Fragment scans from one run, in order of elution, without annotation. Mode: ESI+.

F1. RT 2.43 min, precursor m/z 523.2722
59.063=297  235.143=14  331.149=67  374.870=36  374.908=72  443.323=78
523.272=999

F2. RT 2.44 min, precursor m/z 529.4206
59.061=159  59.070=75  59.072=24  328.252=56  356.284=117  469.160=101
529.415=999

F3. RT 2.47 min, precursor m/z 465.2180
117.067=14  119.082=97  131.084=44  147.077=23  149.041=16  165.046=49
195.113=54  197.073=86  208.124=37  211.062=19  220.125=391  222.141=29
223.147=117  223.158=48  225.060=38  235.147=999  236.110=59  237.164=160
237.193=30  251.140=51  281.109=96  299.119=83  313.139=79  331.144=767
342.932=24  421.004=66  421.031=13  465.221=97

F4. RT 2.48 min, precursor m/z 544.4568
57.073=17  127.111=32  155.143=74  231.208=10  327.250=77  354.148=14
355.242=16  355.283=999  383.315=612  527.335=15  527.384=10  544.454=571

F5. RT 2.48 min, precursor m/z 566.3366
88.119=70  102.129=305  104.108=61  181.025=60  184.071=330  455.135=407
492.345=265  510.352=999  523.550=34  525.224=427  566.341=241

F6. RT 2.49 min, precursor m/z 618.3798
88.114=269  531.265=67  618.372=999

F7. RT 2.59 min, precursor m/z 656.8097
337.024=19  338.025=19  339.029=19  393.087=19  394.089=24  395.093=16
525.184=45  526.181=36  527.185=75  581.240=122  582.245=96  583.249=413
637.303=363  638.314=33  639.312=999  640.327=14  654.334=51  656.813=90

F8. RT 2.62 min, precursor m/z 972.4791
525.181=15  581.244=126  637.306=999  654.332=275  972.483=193

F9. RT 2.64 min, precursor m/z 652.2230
579.198=15  579.238=102  635.286=999  637.305=115  643.280=31  643.309=168
644.315=154

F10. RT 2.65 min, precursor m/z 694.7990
59.064=22  327.287=12  337.024=43  525.172=147  525.192=57  565.272=46
579.487=24  579.533=872  581.237=442  581.268=70  635.292=51  637.304=999
654.340=68  656.285=258  665.269=39  665.298=30  675.247=35  677.374=87
677.392=44  677.418=26  677.505=48  686.289=342  694.804=650

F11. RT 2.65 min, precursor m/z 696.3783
59.063=574  60.066=45  525.178=87  581.245=313  637.304=999  654.333=38
656.786=29  687.792=49  694.114=32

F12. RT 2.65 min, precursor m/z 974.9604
525.180=15  581.244=126  582.241=20  583.248=13  637.305=999  638.308=136
639.312=114  640.313=52  641.315=13  654.330=228  655.335=38  656.337=28
657.341=11  658.343=11  659.285=710  966.445=47  974.958=716

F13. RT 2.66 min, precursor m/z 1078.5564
119.088=35  235.151=16  263.125=12  307.119=21  397.198=67  411.180=30
531.274=999  548.296=118  659.269=11  659.294=16  1018.549=16  1078.565=300

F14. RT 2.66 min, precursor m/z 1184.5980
119.085=25  263.127=11  307.117=15  397.200=45  411.181=26  531.274=999
548.300=121  637.305=47  654.326=13  1184.597=453

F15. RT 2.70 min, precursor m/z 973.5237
525.179=22  526.183=11  581.241=151  582.244=99  583.247=23  637.304=999
638.308=808  639.310=230  654.330=265  655.333=226  656.334=70

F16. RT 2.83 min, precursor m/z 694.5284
164.119=15  253.249=12  413.264=24  579.533=999  694.522=60

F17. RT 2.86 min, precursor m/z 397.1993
69.037=20  85.030=21  105.073=16  111.042=40  113.058=16  117.071=33
119.085=761  129.054=26  133.067=196  135.082=77  173.097=70  186.947=41
199.110=11  207.101=65  214.989=44  216.947=159  234.962=12  247.000=36
248.995=48  256.967=394  263.126=95  263.140=25  272.905=62  274.980=88
274.999=38  276.931=50  288.920=26  292.952=52  311.935=134  316.977=13
323.248=54  336.866=14  336.991=42  370.903=58  397.199=999

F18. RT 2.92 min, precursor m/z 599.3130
59.062=36  69.046=183  117.072=8  119.085=192  133.065=30  235.148=19
263.129=52  397.200=66  411.174=43  531.273=756  538.939=31  538.953=21
539.250=21  539.289=21  540.260=25  543.074=48  599.311=999

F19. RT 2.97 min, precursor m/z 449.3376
59.063=999  88.115=36  117.013=42  238.912=20  242.982=20  256.958=207
284.971=44  300.948=202  326.925=47  388.993=102  405.014=78

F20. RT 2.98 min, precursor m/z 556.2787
73.049=11  107.049=26  131.085=15  145.062=12  159.081=210  175.015=54
207.031=10  223.063=58  224.063=16  225.061=52  227.038=11  231.078=66
253.123=25  267.001=21  268.995=27  281.051=35  282.052=24  283.047=33
297.079=10  299.077=18  301.065=12  343.015=13  355.069=80  356.072=51
357.066=192  371.102=134  372.104=70  373.100=310  447.122=15  483.190=113
521.140=18  539.146=36  539.254=999  539.312=13  539.574=11  556.272=202

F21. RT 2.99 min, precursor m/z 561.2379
95.087=11  113.097=188  171.147=5  334.837=9  336.832=9  440.967=8
449.169=10  456.917=8  500.934=23  501.107=11  505.163=9  561.236=999

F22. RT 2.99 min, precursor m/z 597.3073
59.062=118  59.079=18  119.087=7  403.205=33  404.954=7  455.106=23
455.130=37  455.143=87  472.950=14  473.155=14  537.232=23  537.277=98
597.311=999

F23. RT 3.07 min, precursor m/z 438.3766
89.060=28  89.071=42  102.128=30  133.088=222  239.149=999  256.970=95
274.978=74  421.348=382  438.377=739

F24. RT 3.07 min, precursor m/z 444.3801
57.073=19  59.063=524  102.128=32  324.228=80  427.302=26  444.377=999

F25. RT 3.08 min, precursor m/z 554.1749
73.049=16  207.033=120  223.061=336  225.043=54  267.000=178  268.977=33
281.049=229  285.010=79  297.083=114  299.060=39  341.014=44  355.069=878
371.100=999  387.928=13  415.041=14  419.181=28  420.180=64  429.089=49
445.122=14  519.132=66  537.148=91  537.171=26  552.523=16  554.175=175

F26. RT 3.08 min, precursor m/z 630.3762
83.088=29  100.113=184  119.084=143  397.187=57  397.206=71  398.753=29
526.222=66  531.268=815  630.377=999

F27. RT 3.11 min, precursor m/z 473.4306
59.063=999  59.070=228  59.085=86  88.113=976  128.956=95  129.051=32
413.255=529  414.268=453

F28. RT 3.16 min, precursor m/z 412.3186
57.074=33  85.100=34  88.112=17  89.063=96  104.996=25  107.072=133
109.099=18  213.223=26  266.270=23  275.256=999  279.120=12  323.232=25
329.251=26  330.244=368  351.309=82  352.311=520  371.196=27  395.294=109
395.341=98  412.318=366

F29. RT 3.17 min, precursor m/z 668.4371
59.065=27  309.208=342  310.220=240  323.132=17  323.225=641  324.183=23
324.229=551  327.219=156  328.229=71  328.260=23  341.232=271  342.241=347
359.249=51  367.289=24  383.238=52  383.253=38  384.247=152  401.254=31
402.266=57  529.593=22  582.277=38  595.249=31  595.277=31  607.473=27
607.488=101  607.527=23  608.497=999  608.534=27  626.513=212  651.317=140
651.338=36  651.513=72  668.445=73

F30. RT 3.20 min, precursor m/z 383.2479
157.102=17  322.201=18  323.225=999  324.229=31  325.330=11  341.236=320
342.236=33  359.241=19  383.251=212

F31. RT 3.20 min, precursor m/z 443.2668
159.000=12  309.209=398  311.796=17  323.140=17  323.225=999  324.227=84
327.218=125  341.238=346  383.246=153  401.259=34  443.265=227

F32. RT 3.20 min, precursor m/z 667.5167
309.209=141  323.224=367  324.225=7  327.220=58  341.234=125  345.229=8
359.244=16  382.262=10  383.245=76  401.273=15  415.277=5  607.494=320
625.503=41  625.531=9  667.516=999

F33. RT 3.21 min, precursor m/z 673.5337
315.226=12  329.156=14  329.242=999  367.282=169  389.256=77  613.499=48
631.516=34  673.535=646

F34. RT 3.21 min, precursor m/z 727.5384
309.210=117  323.226=105  327.220=39  341.237=44  367.278=12  383.249=93
443.267=239  461.280=14  607.496=155  625.505=14  667.518=999  668.519=17
685.524=31  686.499=11  727.543=87

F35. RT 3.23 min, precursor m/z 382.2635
56.969=15  323.225=999  341.186=36  341.241=265  382.263=197

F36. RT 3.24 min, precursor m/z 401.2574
59.064=74  157.026=73  158.973=122  323.223=999  341.239=215  341.262=72
343.194=72  360.224=37  383.244=227  383.263=152

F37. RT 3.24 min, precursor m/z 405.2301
95.085=16  237.238=75  323.227=455  341.237=284  345.212=39  364.252=133
405.228=999

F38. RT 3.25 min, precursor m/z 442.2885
158.011=43  229.196=29  323.226=999  323.255=23  324.229=208  327.283=46
341.195=12  341.233=363  342.234=12  382.262=721  400.270=146  400.315=38
401.247=140  407.400=89  425.232=39

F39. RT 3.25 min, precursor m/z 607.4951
219.177=36  262.107=24  262.989=18  322.201=51  323.225=999  323.262=54
341.234=451  367.288=29  487.254=75  547.248=26  547.269=18  607.492=753

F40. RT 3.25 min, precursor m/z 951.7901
309.212=31  323.226=46  327.227=16  341.239=25  383.249=20  607.497=160
625.503=17  667.515=999  685.528=41  891.761=85  891.809=11  951.784=242

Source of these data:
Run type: pooled QC
Method: positive mode
Title: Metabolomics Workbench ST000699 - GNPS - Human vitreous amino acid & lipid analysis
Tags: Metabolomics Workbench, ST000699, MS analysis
